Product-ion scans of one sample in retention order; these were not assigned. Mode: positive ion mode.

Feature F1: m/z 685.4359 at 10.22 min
(139.1121 36); (179.1392 31); (327.3063 30); (341.0231 28); (355.0719 27); (359.0245 76); (552.3360 52); (553.3384 42); (609.3962 64); (685.4386 999)

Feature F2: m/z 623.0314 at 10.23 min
(393.9699 240); (413.9747 144); (415.9673 123); (455.9861 207); (475.9937 239); (477.9883 389); (540.0071 999); (541.0100 111); (558.0165 314); (623.0309 788)

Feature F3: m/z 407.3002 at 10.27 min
(137.0063 59); (153.0033 65); (154.0008 67); (155.0176 234); (156.0142 74); (171.0131 999); (172.0125 104); (173.0066 46); (405.2556 124); (405.2920 52)

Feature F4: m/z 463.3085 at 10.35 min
(209.0157 114); (211.0264 986); (212.0278 147); (225.0359 218); (227.0202 999); (228.0237 184); (228.9958 113); (229.0237 121); (245.0322 251); (247.0128 123)

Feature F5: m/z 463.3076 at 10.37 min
(211.0273 805); (212.0247 147); (227.0211 999); (228.0209 286); (229.0043 142); (245.0334 138); (285.0117 391); (286.0117 182); (299.0600 137); (303.0225 258)

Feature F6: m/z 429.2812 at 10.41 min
(137.0663 84); (155.0187 234); (169.0320 82); (171.0119 999); (172.0160 85); (173.0109 80); (251.0396 76); (324.3259 169); (427.2949 104); (427.3363 143)

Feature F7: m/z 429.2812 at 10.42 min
(137.0064 62); (153.0031 113); (155.0189 377); (169.0344 68); (171.0128 999); (172.0089 82); (173.0129 97); (324.3211 163); (427.3024 115); (427.3391 285)

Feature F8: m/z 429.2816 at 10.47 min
(137.0091 58); (137.0678 69); (155.0185 255); (171.0122 744); (172.0183 52); (249.1615 50); (324.3314 56); (387.1909 54); (427.3369 999)

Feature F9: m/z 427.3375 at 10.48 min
(155.0162 117); (157.0162 22); (171.0127 279); (173.0110 28); (178.0330 34); (324.3272 58); (407.3007 35); (425.2808 42); (425.3116 26); (427.3371 999)

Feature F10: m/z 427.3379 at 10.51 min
(153.0022 30); (155.0178 62); (169.0372 20); (171.0137 205); (172.0024 19); (324.3247 66); (325.3286 21); (425.2025 19); (425.2939 40); (427.3392 999)

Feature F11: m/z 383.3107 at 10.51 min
(126.0888 39); (208.0988 55); (234.1129 144); (279.1713 70); (291.1684 248); (296.3137 53); (323.1540 42); (336.2285 148); (381.2870 128); (383.3113 999)

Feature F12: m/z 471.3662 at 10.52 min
(118.0850 30); (204.9416 31); (471.3649 999)

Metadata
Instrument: maXis
Study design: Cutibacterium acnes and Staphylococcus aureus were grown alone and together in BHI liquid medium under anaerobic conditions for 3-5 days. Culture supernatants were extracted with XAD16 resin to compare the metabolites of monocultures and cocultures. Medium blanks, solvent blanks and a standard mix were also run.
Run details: run type: blank; method: C18 reversed phase, ESI positive, maXis Q-TOF
Title: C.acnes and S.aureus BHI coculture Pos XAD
